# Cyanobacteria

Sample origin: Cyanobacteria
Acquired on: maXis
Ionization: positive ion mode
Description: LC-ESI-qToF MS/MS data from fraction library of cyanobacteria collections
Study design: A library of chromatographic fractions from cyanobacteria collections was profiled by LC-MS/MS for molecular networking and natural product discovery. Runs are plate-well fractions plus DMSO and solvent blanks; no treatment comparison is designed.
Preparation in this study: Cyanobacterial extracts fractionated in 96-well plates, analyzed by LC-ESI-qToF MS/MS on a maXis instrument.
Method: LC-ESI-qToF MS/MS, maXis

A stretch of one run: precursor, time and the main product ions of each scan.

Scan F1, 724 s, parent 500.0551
90.978 : 4
131.847 : 6
158.962 : 21
159.966 : 5
162.991 : 4
184.888 : 12
226.255 : 4
226.950 : 100
227.953 : 8
228.958 : 7
258.205 : 4
287.256 : 4
294.936 : 4
320.876 : 6
362.926 : 26
363.924 : 4
375.927 : 4
401.189 : 5
430.919 : 6
434.884 : 5
444.038 : 5
457.100 : 4
458.846 : 4
480.371 : 4
496.439 : 4
496.478 : 4
496.851 : 7
497.308 : 4
497.376 : 9
497.459 : 7
497.578 : 5
498.303 : 4
498.462 : 8
498.550 : 8

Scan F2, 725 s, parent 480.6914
175.953 : 7
196.925 : 11
226.946 : 12
240.264 : 9
242.280 : 9
243.281 : 10
243.955 : 10
256.299 : 9
291.724 : 10
300.325 : 13
306.695 : 11
315.152 : 11
327.860 : 9
327.982 : 11
404.877 : 9
413.197 : 14
439.266 : 11
439.800 : 9
441.294 : 100
442.296 : 29
442.346 : 11
454.339 : 9
459.295 : 10
471.895 : 10
478.482 : 9

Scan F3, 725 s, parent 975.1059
158.962 : 24
216.917 : 7
226.949 : 100
242.930 : 8
279.861 : 8
294.938 : 11
297.020 : 8
332.090 : 8
362.922 : 52
430.910 : 28
441.293 : 8
465.878 : 7
481.184 : 7
489.836 : 8
494.559 : 7
498.898 : 17
522.597 : 11
566.900 : 13
567.904 : 9
593.202 : 9
617.249 : 7
631.249 : 8
634.868 : 14
702.871 : 19
770.856 : 18
834.294 : 7
838.842 : 13
839.836 : 7
872.867 : 8
906.827 : 11
906.946 : 7
909.536 : 7
910.543 : 8
943.540 : 8
971.748 : 7
973.455 : 8

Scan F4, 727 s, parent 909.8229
158.963 : 13
216.943 : 8
224.969 : 7
226.949 : 100
294.932 : 8
362.921 : 42
363.914 : 7
364.915 : 7
394.432 : 7
430.912 : 12
488.808 : 7
494.568 : 28
498.901 : 20
510.797 : 7
524.886 : 7
525.037 : 9
537.222 : 33
538.222 : 22
541.208 : 11
555.231 : 21
556.239 : 11
566.890 : 12
568.239 : 8
581.214 : 25
582.217 : 8
587.251 : 15
599.210 : 7
613.247 : 24
614.224 : 16
631.251 : 39
632.251 : 13
634.879 : 17
636.290 : 11
637.315 : 9
702.864 : 11
770.855 : 19

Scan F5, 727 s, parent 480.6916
146.117 : 17
153.162 : 23
228.268 : 19
242.278 : 23
276.927 : 19
311.821 : 18
331.784 : 22
343.136 : 20
381.301 : 18
439.273 : 24
441.295 : 100
442.299 : 96
465.515 : 17
477.222 : 18
478.226 : 20
478.322 : 17
478.392 : 20

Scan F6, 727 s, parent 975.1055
158.964 : 14
159.966 : 6
226.950 : 100
227.958 : 6
228.951 : 7
232.894 : 6
268.960 : 6
294.941 : 13
296.988 : 7
362.926 : 26
363.929 : 8
388.894 : 7
430.909 : 10
441.283 : 6
442.306 : 6
498.898 : 9
546.885 : 6
566.935 : 6
572.250 : 7
581.205 : 6
593.207 : 6
622.916 : 6
631.246 : 6
636.214 : 6
699.044 : 6
699.392 : 6
702.858 : 21
770.852 : 6
771.852 : 9
838.842 : 15
839.834 : 10
906.831 : 15
970.703 : 6
972.129 : 6
972.644 : 6
973.561 : 7

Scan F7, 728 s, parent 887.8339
159.887 : 5
226.947 : 16
227.964 : 4
232.169 : 5
307.167 : 6
366.904 : 5
430.908 : 14
430.937 : 5
449.235 : 5
456.847 : 5
464.399 : 5
466.526 : 8
504.243 : 8
516.245 : 5
531.237 : 27
532.238 : 8
536.238 : 6
541.211 : 6
549.246 : 27
550.247 : 7
551.256 : 4
559.227 : 12
560.236 : 5
577.234 : 6
590.238 : 5
591.255 : 48
592.257 : 17
593.272 : 10
608.262 : 24
609.268 : 100
610.275 : 34
611.271 : 11
624.804 : 5
663.826 : 4
869.547 : 6
885.537 : 5

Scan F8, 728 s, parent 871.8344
216.925 : 4
226.947 : 51
329.002 : 5
330.028 : 5
340.192 : 4
362.925 : 16
429.206 : 5
430.911 : 17
431.915 : 4
447.890 : 5
453.662 : 5
491.244 : 5
498.896 : 15
500.916 : 5
519.913 : 6
533.249 : 44
534.250 : 11
557.139 : 5
557.768 : 5
566.887 : 6
571.873 : 5
577.527 : 6
592.264 : 79
592.328 : 6
592.918 : 5
593.269 : 100
593.351 : 7
593.850 : 6
594.275 : 17
595.270 : 13
595.331 : 5
623.869 : 5
634.877 : 8
856.785 : 5
869.564 : 7
870.254 : 4

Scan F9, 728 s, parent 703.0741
132.994 : 5
156.984 : 6
158.961 : 47
159.960 : 6
180.959 : 6
200.955 : 5
226.949 : 100
227.950 : 12
263.071 : 6
293.295 : 6
293.728 : 6
294.938 : 16
297.272 : 5
301.173 : 6
362.921 : 30
363.931 : 7
364.924 : 6
401.235 : 5
429.347 : 6
430.912 : 90
431.013 : 6
432.920 : 5
446.901 : 5
456.975 : 6
498.900 : 22
499.901 : 11
566.885 : 14
567.886 : 6
569.379 : 6
571.383 : 8
604.069 : 6
621.361 : 6
698.977 : 7
699.526 : 5
699.566 : 6
700.491 : 7

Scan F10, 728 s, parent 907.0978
158.961 : 19
226.948 : 100
294.932 : 10
362.923 : 32
459.215 : 16
460.213 : 9
498.907 : 18
511.242 : 8
519.271 : 7
520.237 : 20
537.232 : 12
538.246 : 11
539.246 : 11
555.232 : 17
556.246 : 15
566.887 : 11
570.380 : 8
571.220 : 9
572.230 : 8
575.270 : 25
581.218 : 9
582.212 : 15
587.260 : 13
600.228 : 8
606.280 : 8
613.231 : 8
631.246 : 66
632.245 : 21
634.878 : 28
660.308 : 8
662.291 : 9
702.854 : 17
770.846 : 22
903.565 : 23
904.567 : 26
905.565 : 11

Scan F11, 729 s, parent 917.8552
158.964 : 14
191.193 : 10
226.948 : 40
294.937 : 18
362.931 : 12
430.914 : 14
441.289 : 12
447.892 : 14
494.574 : 18
498.894 : 14
537.255 : 14
551.262 : 100
552.261 : 33
553.267 : 25
554.284 : 27
556.846 : 11
577.274 : 11
578.275 : 17
588.269 : 12
589.243 : 11
591.265 : 24
607.249 : 21
608.260 : 17
611.282 : 11
621.285 : 31
622.264 : 17
636.315 : 11
637.298 : 18
639.276 : 43
640.278 : 31
646.845 : 14
787.823 : 11
811.283 : 12
830.567 : 23
852.752 : 11
915.587 : 24

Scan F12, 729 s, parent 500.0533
73.068 : 4
158.962 : 27
161.014 : 5
224.175 : 4
226.948 : 100
227.953 : 7
229.957 : 6
231.251 : 5
252.875 : 4
261.151 : 5
286.250 : 8
287.249 : 7
288.248 : 4
294.937 : 12
298.024 : 4
320.865 : 4
327.278 : 4
362.921 : 21
364.958 : 5
420.126 : 6
430.910 : 3
435.160 : 4
456.843 : 4
467.807 : 4
496.453 : 4
496.563 : 12
497.446 : 14
498.458 : 3
